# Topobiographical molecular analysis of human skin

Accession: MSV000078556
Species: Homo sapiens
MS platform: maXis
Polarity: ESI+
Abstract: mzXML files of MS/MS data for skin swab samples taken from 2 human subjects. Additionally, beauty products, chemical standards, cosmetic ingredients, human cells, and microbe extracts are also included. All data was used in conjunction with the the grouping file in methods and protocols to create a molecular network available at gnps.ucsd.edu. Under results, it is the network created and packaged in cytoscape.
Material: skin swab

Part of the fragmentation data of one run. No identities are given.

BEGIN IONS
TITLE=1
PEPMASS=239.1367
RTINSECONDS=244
105.0325 505
123.0437 121
145.0204 89
163.0750 999
164.0791 152
164.1258 58
165.0338 51
173.0857 54
215.0858 58
237.0894 63
END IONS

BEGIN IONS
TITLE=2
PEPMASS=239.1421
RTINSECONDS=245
105.0332 143
117.0908 123
163.0752 999
164.0790 90
END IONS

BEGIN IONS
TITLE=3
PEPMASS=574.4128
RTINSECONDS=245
103.0756 457
199.1402 266
244.0686 266
261.1044 584
322.1176 255
333.1703 351
337.1027 999
358.0791 308
433.2038 372
515.3217 255
END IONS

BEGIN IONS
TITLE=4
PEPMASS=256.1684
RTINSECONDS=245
105.0331 282
106.0366 40
117.0904 108
163.0752 999
164.0783 95
239.1275 50
END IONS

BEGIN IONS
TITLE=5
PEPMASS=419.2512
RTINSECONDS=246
171.1004 142
213.1127 490
227.1271 512
231.1214 278
245.1381 390
261.1079 192
383.2050 287
387.2322 209
401.2169 999
402.2178 223
END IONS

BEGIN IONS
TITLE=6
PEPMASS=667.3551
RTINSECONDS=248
111.0441 178
155.0704 315
173.0803 257
217.1054 273
261.1311 354
323.1712 291
389.1784 231
433.2051 999
434.2084 236
649.3073 446
END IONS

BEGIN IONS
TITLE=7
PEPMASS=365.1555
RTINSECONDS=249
103.0553 510
152.0467 577
163.0730 999
168.9233 533
189.1681 510
193.1373 510
243.0944 533
275.2041 510
282.0256 555
363.1757 821
END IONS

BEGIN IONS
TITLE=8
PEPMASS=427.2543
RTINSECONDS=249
124.0823 292
180.1451 317
237.0107 304
279.1913 304
309.1237 341
373.1904 402
375.2337 292
385.1732 390
425.2202 512
425.2480 999
END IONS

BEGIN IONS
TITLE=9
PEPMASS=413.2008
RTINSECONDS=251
114.0573 641
177.1080 641
213.1075 999
219.0870 615
235.0954 615
249.0949 615
321.1335 641
324.8315 666
386.2782 769
411.2009 897
END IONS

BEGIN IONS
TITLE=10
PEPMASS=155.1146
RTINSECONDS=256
95.0491 194
96.0851 99
99.0444 82
101.0569 106
109.1007 999
110.0707 92
110.1030 191
127.0499 89
137.0962 450
138.0983 208
END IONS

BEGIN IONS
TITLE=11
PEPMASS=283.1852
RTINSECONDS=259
95.0859 101
107.0488 999
108.0513 76
127.1126 79
189.1276 187
190.1320 79
200.0729 73
233.1305 86
240.9881 101
245.2038 73
END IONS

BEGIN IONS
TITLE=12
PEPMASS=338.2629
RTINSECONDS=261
110.0715 504
135.0811 163
156.0757 999
157.0782 168
183.1381 139
211.0956 178
260.1502 119
292.2385 143
301.0534 129
320.2348 139
END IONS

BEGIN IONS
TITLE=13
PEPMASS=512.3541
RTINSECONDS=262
110.0712 191
183.0677 269
201.0812 156
219.0883 127
237.0999 606
327.1830 133
345.1927 329
363.2045 999
364.2101 245
381.2104 170
END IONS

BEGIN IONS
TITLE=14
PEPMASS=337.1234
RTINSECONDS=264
100.0798 657
131.0836 605
173.1275 579
195.0817 763
229.1225 605
237.9789 552
287.1604 526
301.2260 815
315.0630 605
335.1816 999
END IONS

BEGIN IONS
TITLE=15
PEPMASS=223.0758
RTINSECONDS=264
115.0042 521
131.1109 478
137.0059 456
151.0257 500
171.0176 565
189.0231 478
193.1013 478
207.0340 999
208.0347 847
209.0082 478
END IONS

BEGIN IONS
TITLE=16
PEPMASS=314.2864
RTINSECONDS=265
105.0329 145
135.1159 98
149.0583 395
151.0506 90
178.0990 94
248.2353 130
276.2327 101
278.2477 999
279.2478 286
280.2575 116
END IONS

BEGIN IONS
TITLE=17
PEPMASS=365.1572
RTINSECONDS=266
109.1003 723
148.0673 689
161.0406 827
173.1379 792
177.0922 689
179.1033 723
217.1199 689
221.0839 861
251.1293 999
296.1442 689
END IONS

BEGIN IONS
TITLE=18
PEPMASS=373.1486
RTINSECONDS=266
151.1166 581
153.0230 743
271.0544 999
283.0551 674
285.0756 790
296.0692 767
327.0388 767
327.0868 697
341.0612 697
343.0873 604
END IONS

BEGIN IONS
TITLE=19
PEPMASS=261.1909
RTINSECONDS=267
110.0666 705
114.0638 587
136.1231 676
156.0787 999
179.1806 587
185.1239 676
224.0620 852
227.0479 822
245.1385 617
259.0949 911
END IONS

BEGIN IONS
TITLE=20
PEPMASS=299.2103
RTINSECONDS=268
183.1738 45
236.2374 106
248.2409 51
254.2549 48
257.2480 123
264.2308 59
266.2469 999
284.2607 120
END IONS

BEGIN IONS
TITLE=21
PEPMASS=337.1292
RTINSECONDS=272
111.0456 666
113.0871 899
150.0652 666
175.0795 999
207.1023 633
261.1458 666
273.2180 699
289.1826 999
321.3051 766
335.2223 999
END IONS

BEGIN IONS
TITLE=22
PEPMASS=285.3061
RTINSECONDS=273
93.0688 94
121.0384 90
123.1120 98
159.9677 90
161.0962 105
188.0922 105
210.1921 90
240.2337 999
241.2378 195
266.2515 105
END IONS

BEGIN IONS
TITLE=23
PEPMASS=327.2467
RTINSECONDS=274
101.0698 74
129.0653 319
130.0487 999
147.0760 404
163.1507 112
181.1577 220
187.1064 59
285.2765 233
286.2808 157
310.1967 74
END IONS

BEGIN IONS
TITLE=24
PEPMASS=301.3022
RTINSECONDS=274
240.2316 999
241.2346 156
END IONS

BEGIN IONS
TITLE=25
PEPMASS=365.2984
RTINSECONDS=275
110.0707 259
121.1063 127
126.0527 791
127.0591 167
240.2291 223
241.2340 299
262.2148 999
307.2719 938
308.2738 142
363.2559 132
END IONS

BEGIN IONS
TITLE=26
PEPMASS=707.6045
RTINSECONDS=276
170.1063 72
228.1336 81
240.2299 197
262.2101 106
295.6861 67
307.2696 380
365.1312 113
365.2768 999
366.1390 74
366.2794 202
END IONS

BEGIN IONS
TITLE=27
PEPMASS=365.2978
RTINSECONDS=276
110.0709 999
156.0767 583
157.0836 147
183.1732 127
240.2313 588
241.2313 191
262.2158 191
307.2696 445
308.2733 147
362.7774 166
END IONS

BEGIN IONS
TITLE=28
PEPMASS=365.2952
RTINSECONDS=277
105.0344 500
110.0722 999
147.0793 437
156.0761 687
223.1163 624
262.1486 541
262.2126 687
302.0960 500
307.2681 895
308.2852 500
END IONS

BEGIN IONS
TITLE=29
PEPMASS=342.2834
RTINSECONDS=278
105.0324 59
163.0764 110
240.2317 999
241.2357 157
283.1920 142
END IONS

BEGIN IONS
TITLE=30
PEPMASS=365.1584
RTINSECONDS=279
95.9505 792
164.0748 758
205.1581 861
234.9765 999
249.1011 792
265.0732 758
285.2734 758
307.0508 827
321.1691 758
345.2320 758
END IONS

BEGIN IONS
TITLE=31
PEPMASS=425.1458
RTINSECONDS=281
135.0791 611
141.0544 611
163.0781 555
183.1382 583
191.1394 611
366.1355 583
406.3156 638
409.2700 694
410.0827 583
423.2726 999
END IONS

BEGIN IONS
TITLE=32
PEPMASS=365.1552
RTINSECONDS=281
105.0692 571
137.1363 628
156.0757 571
193.1567 628
214.1218 542
333.2309 542
347.2278 542
363.2520 999
END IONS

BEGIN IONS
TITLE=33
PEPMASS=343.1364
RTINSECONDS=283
122.0348 246
163.0752 989
239.0709 271
240.2322 999
241.2347 321
256.0701 326
289.1814 241
299.0914 281
327.0855 321
328.0948 266
END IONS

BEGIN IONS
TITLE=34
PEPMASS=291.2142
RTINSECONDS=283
288.2895 138
289.2935 999
END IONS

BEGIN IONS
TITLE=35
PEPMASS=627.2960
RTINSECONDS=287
133.0876 773
191.0596 741
245.0917 805
246.1511 677
275.8232 902
284.1967 709
338.0971 677
383.2522 709
624.0609 741
625.3066 999
END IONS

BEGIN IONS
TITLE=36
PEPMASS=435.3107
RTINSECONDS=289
109.0723 85
140.0549 85
253.1560 85
317.0581 115
345.0602 190
359.0795 95
387.0750 95
403.0946 85
417.2686 88
433.1474 999
END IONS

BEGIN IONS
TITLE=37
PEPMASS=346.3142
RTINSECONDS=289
97.1010 62
155.1785 59
163.0752 92
164.0748 95
227.1998 999
228.2046 210
258.1052 73
292.0799 70
322.1176 143
344.1302 367
END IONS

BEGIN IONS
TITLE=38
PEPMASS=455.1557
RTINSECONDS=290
140.0784 357
153.0583 375
153.1051 446
225.1076 375
269.1719 375
363.1321 446
425.0840 678
437.0898 411
440.1075 999
441.1094 517
END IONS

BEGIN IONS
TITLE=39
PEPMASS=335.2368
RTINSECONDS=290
105.0345 657
107.0491 599
135.0789 799
149.0608 628
151.0653 657
171.1295 571
177.1266 657
219.0460 714
221.0929 828
333.2014 999
END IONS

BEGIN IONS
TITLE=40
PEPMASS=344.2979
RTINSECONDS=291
105.0337 999
115.0873 500
163.0760 856
164.0772 603
227.2001 309
240.2309 262
285.2044 539
286.2080 238
307.1940 238
311.2206 341
END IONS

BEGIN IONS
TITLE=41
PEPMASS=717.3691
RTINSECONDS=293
109.0620 589
164.1106 999
197.0110 641
221.1136 615
256.9314 615
272.1802 615
398.2170 666
462.2144 615
706.7175 666
714.3834 717
END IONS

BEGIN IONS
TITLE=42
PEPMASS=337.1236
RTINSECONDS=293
151.1142 799
189.1107 699
221.1580 699
239.1644 666
271.0891 666
275.1039 633
316.2811 866
335.1645 699
335.2187 999
END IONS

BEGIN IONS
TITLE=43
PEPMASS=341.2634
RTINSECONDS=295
105.0334 168
113.0707 184
129.0651 119
130.0483 150
159.0766 999
160.0812 159
163.0759 308
183.1747 261
195.1738 101
240.2303 87
END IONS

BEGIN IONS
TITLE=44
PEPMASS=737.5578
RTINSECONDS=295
152.0801 55
198.0858 125
239.1521 48
283.8416 51
319.2340 46
363.2256 76
380.2533 999
381.2559 236
382.2545 46
461.1677 48
END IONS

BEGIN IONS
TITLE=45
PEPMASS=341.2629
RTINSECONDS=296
95.0879 151
105.0348 175
113.0706 137
129.0681 199
130.0487 240
147.0757 326
159.0764 999
163.0741 477
183.1738 185
240.2332 106
END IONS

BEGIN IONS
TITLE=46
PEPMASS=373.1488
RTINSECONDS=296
127.0388 333
168.0041 464
183.0302 464
211.0229 666
229.0463 438
271.0615 333
299.0516 500
329.0630 368
343.0808 999
358.1076 386
END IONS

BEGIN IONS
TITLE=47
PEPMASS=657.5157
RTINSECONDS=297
129.0674 98
130.0500 146
147.0751 77
312.2189 80
329.2437 999
330.2482 150
331.2462 42
437.1940 43
END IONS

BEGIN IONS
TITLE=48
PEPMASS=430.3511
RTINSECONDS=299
115.0873 118
119.0845 229
135.0795 125
159.0795 187
281.1378 118
351.2971 170
369.2999 274
395.2903 999
396.2899 232
415.2115 180
END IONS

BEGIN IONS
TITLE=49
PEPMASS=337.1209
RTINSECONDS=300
125.0986 800
139.1293 832
141.0896 766
151.0920 700
187.0954 832
208.0414 633
229.0742 666
239.1549 999
239.2349 633
335.2172 932
END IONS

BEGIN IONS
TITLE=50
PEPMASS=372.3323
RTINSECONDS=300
121.1012 60
147.0433 58
147.0746 55
253.2161 999
254.2179 171
309.2216 55
353.2467 140
354.2274 58
369.1288 68
370.2880 72
END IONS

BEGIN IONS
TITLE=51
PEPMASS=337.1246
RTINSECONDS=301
129.0678 557
139.0802 488
155.0844 557
164.1537 557
182.9337 442
201.1202 511
223.1610 442
295.1050 535
321.2903 535
335.2218 999
END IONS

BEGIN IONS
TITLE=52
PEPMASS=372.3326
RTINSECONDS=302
113.0723 68
121.1006 73
130.0501 75
247.0879 59
253.2168 999
254.2201 228
255.2221 75
348.7523 63
355.2500 113
370.3629 73
END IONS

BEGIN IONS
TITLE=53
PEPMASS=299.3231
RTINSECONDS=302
141.1287 112
160.9702 87
163.0733 199
253.2512 87
257.2451 236
258.2414 128
276.1669 91
280.2611 149
282.2797 999
283.2801 332
END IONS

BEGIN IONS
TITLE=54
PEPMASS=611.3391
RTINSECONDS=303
107.0862 444
127.1149 463
133.0854 444
211.0781 444
286.2014 444
299.3075 629
374.1989 500
390.2551 536
511.6732 444
608.3756 999
END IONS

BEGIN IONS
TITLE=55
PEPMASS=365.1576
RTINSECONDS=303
105.0631 583
107.0389 528
119.0909 555
123.0107 555
152.1033 555
197.1506 555
233.1458 611
243.0977 999
347.2110 611
363.2183 555
END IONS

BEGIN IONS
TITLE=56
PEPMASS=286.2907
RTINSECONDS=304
238.2521 140
250.2509 59
268.2639 999
269.2678 256
END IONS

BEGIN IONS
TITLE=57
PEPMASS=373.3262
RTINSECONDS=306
94.0709 86
113.0680 86
128.9483 86
159.0746 127
253.9794 82
254.2470 999
255.2504 457
256.2525 101
355.2599 120
371.3023 101
END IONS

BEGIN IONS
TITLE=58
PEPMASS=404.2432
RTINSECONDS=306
129.0657 67
155.0598 62
175.0167 352
188.8757 59
231.0800 56
284.1968 59
331.1318 388
384.3000 72
387.1927 999
388.1975 319
END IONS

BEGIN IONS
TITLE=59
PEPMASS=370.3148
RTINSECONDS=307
113.0700 123
159.0766 999
253.2132 115
254.2451 314
311.2225 159
311.2690 152
353.2430 162
355.2575 793
356.2143 162
356.2639 216
END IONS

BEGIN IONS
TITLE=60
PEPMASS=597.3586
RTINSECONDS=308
185.7926 418
228.1337 351
240.1709 378
259.1222 391
259.8877 364
292.8384 364
369.8387 337
378.2054 337
462.2914 364
595.3534 999
END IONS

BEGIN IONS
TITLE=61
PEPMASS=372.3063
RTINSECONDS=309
113.0709 114
159.0765 759
179.1801 92
268.2644 138
269.2662 122
311.2212 67
337.2442 187
355.2593 999
356.2632 208
370.2935 211
END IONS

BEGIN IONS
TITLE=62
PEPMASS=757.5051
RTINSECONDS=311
119.0855 75
129.0664 108
130.0490 260
135.0771 62
147.0754 140
214.2187 48
343.2593 999
344.2595 237
345.2695 79
437.1964 115
END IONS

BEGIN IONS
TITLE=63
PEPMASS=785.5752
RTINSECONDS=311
268.2632 999
269.2671 153
371.3258 849
372.3287 247
373.3307 42
END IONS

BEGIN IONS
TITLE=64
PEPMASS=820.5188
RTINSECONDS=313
119.0897 65
198.0849 73
335.2456 69
389.2506 88
406.2675 999
407.2668 297
408.2733 58
437.1934 540
438.1978 62
681.0460 60
END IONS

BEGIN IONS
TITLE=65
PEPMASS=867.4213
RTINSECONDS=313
160.1085 43
353.2628 53
437.1936 46
438.1922 50
451.2723 55
453.1670 999
454.1717 307
455.1687 205
456.1727 74
END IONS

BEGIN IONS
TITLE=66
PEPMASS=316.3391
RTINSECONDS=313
149.0587 999
150.0632 341
153.0879 317
183.1759 256
195.1373 280
279.2280 268
281.1715 256
281.2249 244
293.0764 292
314.3344 317
END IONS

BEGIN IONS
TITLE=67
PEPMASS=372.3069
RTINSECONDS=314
113.0716 100
159.0766 999
160.0804 128
197.1908 105
268.2625 471
269.2650 101
311.2742 70
355.2589 709
356.2601 172
357.2695 59
END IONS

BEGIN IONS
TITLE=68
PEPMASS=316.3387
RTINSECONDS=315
106.0858 264
137.1294 129
149.0596 999
150.0640 174
160.0257 140
259.1319 123
264.2391 129
281.2104 179
298.2441 157
314.3253 348
END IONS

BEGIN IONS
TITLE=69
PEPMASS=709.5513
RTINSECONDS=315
109.1022 86
129.0647 92
130.0500 181
147.0768 71
327.2013 50
338.2312 70
355.2595 999
356.2650 233
357.2624 55
365.1430 108
END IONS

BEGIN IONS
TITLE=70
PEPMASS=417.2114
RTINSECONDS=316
93.0697 171
104.0613 164
105.0346 177
119.0848 999
120.0894 145
121.0975 151
136.0809 171
147.0651 145
215.1034 151
288.0711 158
END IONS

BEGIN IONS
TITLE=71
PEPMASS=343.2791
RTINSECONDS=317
105.0348 88
129.0653 442
130.0496 999
131.0536 121
147.0761 555
163.0760 255
197.1903 181
214.2168 328
308.2939 142
326.2316 75
END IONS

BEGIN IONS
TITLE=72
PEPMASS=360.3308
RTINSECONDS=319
105.0331 244
132.1024 187
135.0812 82
163.0760 999
164.0778 98
235.9712 73
249.2298 92
255.2315 212
255.2799 82
256.2317 86
END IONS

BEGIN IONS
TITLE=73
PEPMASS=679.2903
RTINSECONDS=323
89.0583 89
133.0882 145
149.0609 135
247.1440 110
337.1024 475
338.1038 177
362.3319 135
365.1337 999
365.1919 166
366.1385 195
END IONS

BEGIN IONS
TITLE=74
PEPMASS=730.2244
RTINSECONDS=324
105.0330 237
133.0887 155
149.0581 264
150.0620 198
160.9917 377
179.0032 144
416.0647 653
417.0659 222
434.0786 999
435.0793 190
END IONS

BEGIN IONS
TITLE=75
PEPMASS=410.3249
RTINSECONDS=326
113.0720 122
135.1143 108
159.0756 452
160.0790 105
235.2051 91
349.2843 111
393.2740 999
394.2763 361
407.1432 102
408.1461 100
END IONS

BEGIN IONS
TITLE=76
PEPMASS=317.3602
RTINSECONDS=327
105.0325 240
149.0597 999
150.0631 219
234.1120 41
END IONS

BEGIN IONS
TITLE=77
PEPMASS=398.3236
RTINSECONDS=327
113.0705 208
133.0618 139
149.1298 97
159.0755 574
205.1966 172
223.2058 91
363.2687 139
369.2003 106
381.2752 999
382.2755 223
END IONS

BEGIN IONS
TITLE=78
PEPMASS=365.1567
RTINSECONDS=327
132.1077 540
199.1150 513
224.2048 567
243.0995 918
248.1608 999
284.1095 594
324.1369 540
326.1625 675
329.2505 540
330.1747 540
END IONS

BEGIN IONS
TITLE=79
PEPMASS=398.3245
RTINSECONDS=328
113.0711 96
159.0760 596
205.1908 94
223.2048 137
337.2764 99
360.6855 76
381.2761 999
382.2763 243
383.2840 86
396.3099 81
END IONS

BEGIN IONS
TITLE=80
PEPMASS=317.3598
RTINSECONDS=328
105.0334 278
135.1167 142
139.1460 81
149.0600 999
150.0627 249
169.1225 78
207.1755 110
237.1456 78
245.2365 139
253.2533 103
END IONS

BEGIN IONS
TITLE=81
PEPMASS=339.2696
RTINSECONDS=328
337.1045 999
337.2343 51
END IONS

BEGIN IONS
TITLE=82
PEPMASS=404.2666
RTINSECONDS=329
107.0485 97
135.0803 227
161.0955 54
173.0956 91
191.1070 999
192.1098 161
237.1484 751
238.1511 166
END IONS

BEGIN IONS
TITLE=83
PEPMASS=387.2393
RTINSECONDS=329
113.0707 130
147.0802 126
159.0759 951
173.0958 261
191.1068 999
192.1105 347
237.1477 681
369.2750 989
370.2758 182
384.3123 211
END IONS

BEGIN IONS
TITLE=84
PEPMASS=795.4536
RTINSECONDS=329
216.0257 61
223.1671 54
398.2248 52
408.2821 190
409.1982 999
409.2862 52
410.2035 208
410.2874 68
735.7836 54
780.4589 68
END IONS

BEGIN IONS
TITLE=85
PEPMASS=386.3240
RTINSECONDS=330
115.0846 116
147.0788 135
159.0773 845
160.0818 120
191.1072 718
237.1476 262
369.2746 999
370.2757 219
384.3106 392
386.3246 277
END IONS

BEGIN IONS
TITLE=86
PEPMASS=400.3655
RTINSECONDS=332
159.0757 96
201.1230 51
211.9315 56
281.2466 999
282.2497 166
337.2842 40
381.2756 353
382.2777 154
END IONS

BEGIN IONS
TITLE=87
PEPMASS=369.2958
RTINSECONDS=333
121.1018 109
129.0648 173
130.0495 445
147.0762 391
159.0762 999
205.1958 86
211.2038 338
223.2091 102
240.2284 102
268.2618 79
END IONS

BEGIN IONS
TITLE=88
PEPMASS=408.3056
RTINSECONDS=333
134.0918 999
163.1441 550
176.0645 525
177.1081 924
200.0531 724
241.1732 575
272.1703 550
371.2469 799
390.1880 599
391.2613 624
END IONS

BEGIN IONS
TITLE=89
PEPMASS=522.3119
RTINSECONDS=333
95.0859 92
149.0604 192
184.0738 148
193.0833 85
294.1000 73
337.1319 70
337.2745 999
338.2759 330
339.2802 95
520.3413 97
END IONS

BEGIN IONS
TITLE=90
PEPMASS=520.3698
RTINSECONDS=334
124.9987 74
166.0639 51
184.0731 999
185.0757 79
186.0772 46
337.2723 360
338.2758 147
502.3207 46
END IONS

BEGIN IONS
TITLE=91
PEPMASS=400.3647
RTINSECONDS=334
89.8594 54
175.1055 54
201.1198 54
209.1196 122
281.2473 999
282.2525 204
304.1454 57
366.2646 54
381.2656 54
398.3221 201
END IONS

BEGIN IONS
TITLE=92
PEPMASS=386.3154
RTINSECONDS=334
113.0715 123
159.0753 999
269.2459 250
305.1066 152
306.1076 123
323.1194 120
341.1277 146
343.3044 115
369.2739 847
370.2757 136
END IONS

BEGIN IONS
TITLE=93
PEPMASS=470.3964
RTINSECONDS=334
117.0924 144
133.0862 277
177.1127 281
215.1988 357
221.1372 190
259.2248 171
280.2654 144
309.1924 148
453.3428 999
454.3434 330
END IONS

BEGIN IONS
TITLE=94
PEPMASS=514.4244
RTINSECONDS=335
133.0863 235
171.1745 90
177.1125 99
215.1998 170
221.1379 99
259.2254 134
263.2369 94
371.2279 99
497.3671 999
498.3743 357
END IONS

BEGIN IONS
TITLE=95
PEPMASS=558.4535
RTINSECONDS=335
133.0878 166
177.1102 145
216.2039 100
221.1409 140
259.2283 240
260.2297 95
371.2258 98
415.2563 114
541.3955 999
542.3969 132
END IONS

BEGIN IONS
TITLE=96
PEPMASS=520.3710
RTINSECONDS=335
98.9844 127
124.9976 312
163.0735 139
173.1144 127
175.1371 127
184.0723 999
185.0805 144
263.2379 139
273.1124 162
337.2717 352
END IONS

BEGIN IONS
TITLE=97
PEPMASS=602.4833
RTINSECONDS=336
133.0870 193
146.0878 144
190.1236 160
215.1983 282
221.1392 226
227.1258 193
259.2236 304
415.2274 177
585.4195 999
586.4205 447
END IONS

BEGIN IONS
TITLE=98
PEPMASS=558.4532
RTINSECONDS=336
125.0921 146
133.0860 420
177.1118 641
215.2031 175
221.1383 362
222.1466 166
259.2269 279
415.2507 150
541.3928 999
542.3950 562
END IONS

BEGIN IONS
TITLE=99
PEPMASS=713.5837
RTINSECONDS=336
129.0667 304
130.0517 276
177.1101 128
215.2004 112
237.1433 82
259.2232 112
353.2107 118
357.2752 999
358.2779 155
711.4235 94
END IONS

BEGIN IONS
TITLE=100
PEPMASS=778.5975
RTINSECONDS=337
97.1031 323
121.0611 255
133.0865 548
415.2328 304
419.2573 274
439.0169 284
461.2575 333
761.5230 999
763.5269 352
776.5826 304
END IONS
